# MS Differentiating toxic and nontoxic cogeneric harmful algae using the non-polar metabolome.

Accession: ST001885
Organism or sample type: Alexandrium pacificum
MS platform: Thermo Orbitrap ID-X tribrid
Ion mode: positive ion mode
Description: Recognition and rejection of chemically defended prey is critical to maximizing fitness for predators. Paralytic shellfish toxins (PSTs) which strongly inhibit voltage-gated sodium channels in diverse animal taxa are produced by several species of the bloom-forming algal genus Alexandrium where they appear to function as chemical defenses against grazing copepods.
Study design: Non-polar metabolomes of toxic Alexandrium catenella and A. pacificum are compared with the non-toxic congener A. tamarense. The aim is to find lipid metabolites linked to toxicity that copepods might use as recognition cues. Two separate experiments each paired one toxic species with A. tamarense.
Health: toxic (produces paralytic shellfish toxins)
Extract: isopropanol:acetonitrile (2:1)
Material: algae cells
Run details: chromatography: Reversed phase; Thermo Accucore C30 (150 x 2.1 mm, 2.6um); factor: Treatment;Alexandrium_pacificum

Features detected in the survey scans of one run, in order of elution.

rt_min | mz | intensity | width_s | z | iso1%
3.49 | 837.584 | 2.2e6 | 6 | 1 | 56
3.49 | 563.467 | 1.2e6 | 4 | 1 | 38
3.49 | 615.441 | 1.2e6 | 4 | 1 | 51
3.49 | 620.489 | 8.5e5 | 4 | 1 | 51
3.49 | 591.441 | 7.2e5 | 4 | - | -
3.49 | 594.473 | 7.0e5 | 4 | - | -
3.49 | 695.486 | 6.2e5 | 6 | - | -
3.49 | 677.489 | 5.6e5 | 4 | - | -
3.50 | 598.504 | 4.1e6 | 4 | 1 | 43
3.50 | 1585.068 | 1.7e6 | 4 | 1 | 118
3.50 | 812.556 | 1.5e6 | 4 | 1 | 50
3.50 | 1568.041 | 1.2e6 | 3 | 1 | 83
3.50 | 1416.969 | 9.3e5 | 4 | 1 | 119
3.50 | 1585.569 | 6.0e5 | 3 | - | -
3.50 | 331.227 | 5.9e5 | 3 | - | -
3.50 | 663.481 | 5.6e5 | 4 | - | -
3.50 | 359.258 | 5.6e5 | 4 | - | -
3.51 | 646.505 | 1.9e6 | 4 | 1 | 39
3.51 | 1551.015 | 1.6e6 | 4 | 1 | 102
3.51 | 703.511 | 6.7e5 | 6 | 1 | 38
3.51 | 662.478 | 6.5e5 | 4 | - | -
3.51 | 1029.859 | 5.5e5 | 5 | - | -
3.52 | 766.547 | 3.3e6 | 4 | 1 | 46
3.52 | 716.546 | 2.1e6 | 4 | 1 | 50
3.52 | 798.588 | 1.9e6 | 13 | - | -
3.52 | 835.568 | 1.8e6 | 6 | 1 | 52
3.52 | 812.604 | 1.3e6 | 4 | 1 | 65
3.52 | 672.520 | 1.1e6 | 4 | 1 | 34
3.52 | 692.537 | 8.3e5 | 4 | - | -
3.53 | 674.536 | 2.2e6 | 5 | 1 | 39
3.53 | 792.562 | 1.9e6 | 4 | 1 | 61
3.53 | 744.578 | 8.3e5 | 3 | 1 | 68
3.53 | 639.498 | 7.3e5 | 4 | 1 | 39
3.54 | 702.567 | 1.3e6 | 4 | 1 | 40
3.54 | 644.488 | 7.8e5 | 3 | 1 | 24
3.54 | 667.562 | 6.5e5 | 2 | - | -
3.54 | 879.594 | 5.8e5 | 3 | - | -
3.55 | 930.615 | 1.4e6 | 7 | 1 | 75
3.56 | 588.462 | 1.3e6 | 5 | 1 | 35
3.57 | 842.577 | 1.1e6 | 4 | 1 | 75
3.58 | 812.604 | 1.5e6 | 6 | - | -
3.58 | 173.448 | 1.2e6 | 9 | - | -
3.58 | 1674.236 | 9.0e5 | 3 | - | -
3.58 | 770.593 | 8.6e5 | 4 | - | -
3.58 | 750.551 | 8.0e5 | 3 | - | -
3.59 | 762.528 | 2.2e6 | 4 | 1 | 64
3.59 | 576.462 | 1.2e6 | 4 | - | -
3.59 | 957.634 | 1.2e6 | 3 | - | -
3.59 | 956.630 | 1.2e6 | 4 | - | -
3.59 | 367.336 | 1.1e6 | 3 | - | -
3.59 | 1099.639 | 7.6e5 | 4 | - | -
3.59 | 203.780 | 6.3e5 | 4 | - | -
3.59 | 313.274 | 6.1e5 | 9 | - | -
3.60 | 614.478 | 1.9e6 | 4 | 1 | 47
3.60 | 173.449 | 1.6e6 | 7 | - | -
3.60 | 736.594 | 1.3e6 | 5 | 1 | 66
3.60 | 808.049 | 1.1e6 | 4 | - | -
3.60 | 821.270 | 1.0e6 | 4 | - | -
3.60 | 822.285 | 6.7e5 | 4 | - | -
3.60 | 809.038 | 6.3e5 | 4 | - | -
3.60 | 900.560 | 2.7e6 | 5 | 1 | 69
3.60 | 849.584 | 8.5e5 | 10 | - | -
3.61 | 609.451 | 2.1e6 | 4 | 1 | 45
3.61 | 591.441 | 1.3e6 | 4 | 1 | 39
3.61 | 655.493 | 1.1e6 | 5 | - | -
3.61 | 608.489 | 8.8e5 | 3 | - | -
3.61 | 678.509 | 6.8e5 | 3 | - | -
3.62 | 631.433 | 4.2e6 | 4 | 1 | 55
3.62 | 654.509 | 3.6e6 | 3 | 1 | 47
3.62 | 747.502 | 1.9e6 | 4 | 1 | 36
3.62 | 700.551 | 1.4e6 | 9 | 1 | 55
3.62 | 750.528 | 1.2e6 | 6 | - | -
3.62 | 813.609 | 7.9e5 | 5 | - | -
3.62 | 788.544 | 6.5e5 | 4 | - | -
3.62 | 647.407 | 6.4e5 | 2 | - | -
3.62 | 677.475 | 6.1e5 | 4 | - | -
3.64 | 576.466 | 2.1e6 | 4 | 1 | 27
3.64 | 889.576 | 1.6e6 | 6 | 1 | 51
3.64 | 632.528 | 1.0e6 | 4 | 1 | 42
3.64 | 553.390 | 6.9e5 | 4 | - | -
3.64 | 939.512 | 5.7e5 | 3 | 1 | 44
3.65 | 604.461 | 1.9e6 | 4 | 1 | 36
3.65 | 698.499 | 1.8e6 | 4 | 1 | 56
3.65 | 748.549 | 1.6e6 | 4 | 1 | 46
3.65 | 618.513 | 1.5e6 | 4 | 1 | 50
3.65 | 1495.085 | 1.4e6 | 3 | 1 | 107
3.65 | 758.614 | 1.3e6 | 3 | 1 | 39
3.66 | 966.682 | 3.8e6 | 4 | 1 | 74
3.66 | 1203.844 | 1.2e6 | 3 | 1 | 68
3.66 | 886.571 | 7.2e5 | 4 | - | -
3.67 | 635.467 | 3.2e6 | 4 | 1 | 34
3.67 | 786.625 | 3.0e6 | 4 | 1 | 61
3.67 | 634.508 | 2.9e6 | 3 | 1 | 45
3.67 | 569.385 | 1.8e6 | 5 | 1 | 34
3.67 | 1291.909 | 1.2e6 | 3 | 1 | 77
3.67 | 617.457 | 1.2e6 | 3 | - | -
3.67 | 726.531 | 1.2e6 | 3 | 1 | 48
3.67 | 768.578 | 1.1e6 | 4 | 1 | 70
3.67 | 333.242 | 1.0e6 | 4 | - | -
3.67 | 591.498 | 8.0e5 | 6 | 1 | 28
3.67 | 423.431 | 7.5e5 | 11 | 1 | 35
3.67 | 347.222 | 6.9e5 | 6 | 1 | 28
3.67 | 698.536 | 6.5e5 | 7 | - | -
3.67 | 726.567 | 6.1e5 | 4 | - | -
3.67 | 782.593 | 6.1e5 | 3 | 1 | 47
3.67 | 673.423 | 6.0e5 | 4 | 1 | 46
3.67 | 624.462 | 5.5e5 | 6 | - | -
3.68 | 620.489 | 1.2e6 | 9 | 1 | 45
3.68 | 648.521 | 1.2e6 | 10 | 1 | 47
3.68 | 623.536 | 7.1e5 | 8 | 1 | 40
3.68 | 610.577 | 6.8e5 | 8 | 1 | 56
3.69 | 669.449 | 1.6e6 | 5 | 1 | 45
3.69 | 692.525 | 1.3e6 | 4 | 1 | 35
3.69 | 411.431 | 1.2e6 | 3 | 1 | 34
3.69 | 1227.845 | 7.4e5 | 3 | 1 | 60
3.70 | 1315.909 | 1.5e6 | 4 | 1 | 95
3.70 | 801.607 | 1.5e6 | 3 | - | -
3.70 | 1222.889 | 7.6e5 | 2 | 1 | 45
3.70 | 603.460 | 7.0e5 | 4 | - | -
3.70 | 626.536 | 6.4e5 | 8 | - | -
3.71 | 940.687 | 1.8e6 | 6 | 1 | 50
3.71 | 641.457 | 1.8e6 | 2 | 1 | 53
3.71 | 625.444 | 1.5e6 | 6 | - | -
3.71 | 692.567 | 1.4e6 | 4 | 1 | 38
3.71 | 956.631 | 1.2e6 | 4 | - | -
3.71 | 616.494 | 8.1e5 | 4 | 1 | 44
3.71 | 659.467 | 4.3e6 | 4 | 1 | 44
3.71 | 798.588 | 3.4e6 | 7 | 1 | 54
3.71 | 1339.909 | 3.1e6 | 4 | 1 | 89
3.71 | 924.693 | 2.2e6 | 6 | 1 | 62
3.71 | 858.646 | 1.9e6 | 9 | 1 | 75
3.71 | 391.284 | 1.9e6 | 10 | 1 | 24
3.71 | 703.505 | 1.9e6 | 4 | 1 | 53
3.71 | 697.423 | 1.7e6 | 4 | 1 | 43
3.71 | 331.227 | 1.3e6 | 4 | 1 | 19
3.71 | 385.274 | 1.3e6 | 4 | 1 | 25
3.71 | 914.620 | 1.2e6 | 6 | 1 | 54
3.71 | 371.316 | 1.1e6 | 6 | 1 | 20
3.71 | 688.491 | 1.1e6 | 4 | 1 | 28
3.71 | 774.531 | 8.4e5 | 3 | 1 | 58
3.71 | 865.638 | 6.1e5 | 3 | - | -
3.71 | 651.460 | 5.8e5 | 5 | - | -
3.71 | 598.504 | 5.5e5 | 6 | 1 | 62
3.72 | 1149.654 | 1.3e6 | 5 | 1 | 67
3.72 | 607.493 | 5.9e5 | 4 | 1 | 34
3.72 | 746.572 | 5.6e5 | 4 | 1 | 64
3.73 | 812.544 | 2.2e6 | 4 | 1 | 41
3.73 | 821.589 | 1.3e6 | 4 | - | -
3.73 | 478.389 | 9.9e5 | 8 | 1 | 35
3.73 | 679.491 | 9.0e5 | 13 | 1 | 70
3.73 | 652.551 | 7.6e5 | 6 | 1 | 34
3.73 | 771.502 | 7.6e5 | 4 | - | -
3.73 | 651.640 | 5.7e5 | 4 | 1 | 48
3.73 | 760.588 | 5.6e5 | 6 | - | -
3.74 | 808.557 | 6.2e5 | 4 | - | -
3.75 | 436.342 | 8.9e5 | 9 | - | -
3.75 | 695.486 | 8.3e5 | 6 | - | -
3.76 | 1044.668 | 2.9e6 | 5 | 1 | 54
3.76 | 717.526 | 1.7e6 | 4 | 1 | 34
3.76 | 766.547 | 1.5e6 | 6 | 1 | 39
3.76 | 792.563 | 1.3e6 | 5 | 1 | 50
3.76 | 614.478 | 6.9e5 | 4 | 1 | 35
3.76 | 649.551 | 6.7e5 | 5 | - | -
3.77 | 838.619 | 1.4e6 | 4 | 1 | 59
3.77 | 1292.912 | 6.0e5 | 3 | 1 | 40
3.78 | 627.460 | 2.0e6 | 3 | - | -
3.78 | 1243.909 | 1.9e6 | 2 | 1 | 83
3.78 | 650.536 | 1.7e6 | 3 | 1 | 36
3.78 | 636.520 | 1.1e6 | 3 | 1 | 47
3.78 | 937.586 | 9.0e5 | 3 | - | -
3.79 | 611.467 | 4.4e6 | 3 | 1 | 42
3.79 | 622.504 | 2.0e6 | 5 | 1 | 51
3.79 | 593.457 | 1.6e6 | 3 | 1 | 43
3.79 | 349.237 | 1.4e6 | 4 | 1 | 33
3.79 | 712.573 | 9.0e5 | 3 | - | -
3.79 | 335.258 | 8.4e5 | 4 | - | -
3.79 | 564.462 | 5.6e5 | 2 | - | -
3.80 | 1433.045 | 1.4e6 | 2 | 1 | 118
3.80 | 640.494 | 1.4e6 | 3 | 1 | 38
3.80 | 842.651 | 7.3e5 | 2 | 1 | 49
3.81 | 881.610 | 2.4e6 | 3 | 1 | 41
3.82 | 173.448 | 1.9e6 | 7 | - | -
3.82 | 687.534 | 1.0e6 | 7 | - | -
3.82 | 670.508 | 6.4e5 | 3 | - | -
3.82 | 1622.181 | 1.9e6 | 4 | 1 | 121
3.82 | 807.083 | 1.8e6 | 5 | - | -
3.82 | 794.202 | 1.8e6 | 6 | - | -
3.82 | 795.191 | 6.8e5 | 6 | - | -
3.83 | 1609.185 | 2.1e6 | 4 | 1 | 110
3.83 | 808.098 | 1.0e6 | 6 | - | -
3.83 | 549.488 | 8.9e5 | 6 | - | -
3.83 | 1783.745 | 7.2e5 | 5 | - | -
3.83 | 1850.614 | 6.8e5 | 7 | - | -
3.85 | 738.528 | 3.9e6 | 5 | 1 | 36
3.85 | 603.481 | 1.5e6 | 6 | - | -
3.85 | 1500.168 | 1.2e6 | 3 | 1 | 99
3.85 | 721.501 | 7.4e5 | 6 | - | -
3.85 | 812.598 | 7.1e5 | 8 | - | -
3.85 | 784.558 | 7.0e5 | 6 | - | -
3.85 | 550.491 | 6.4e5 | 4 | - | -
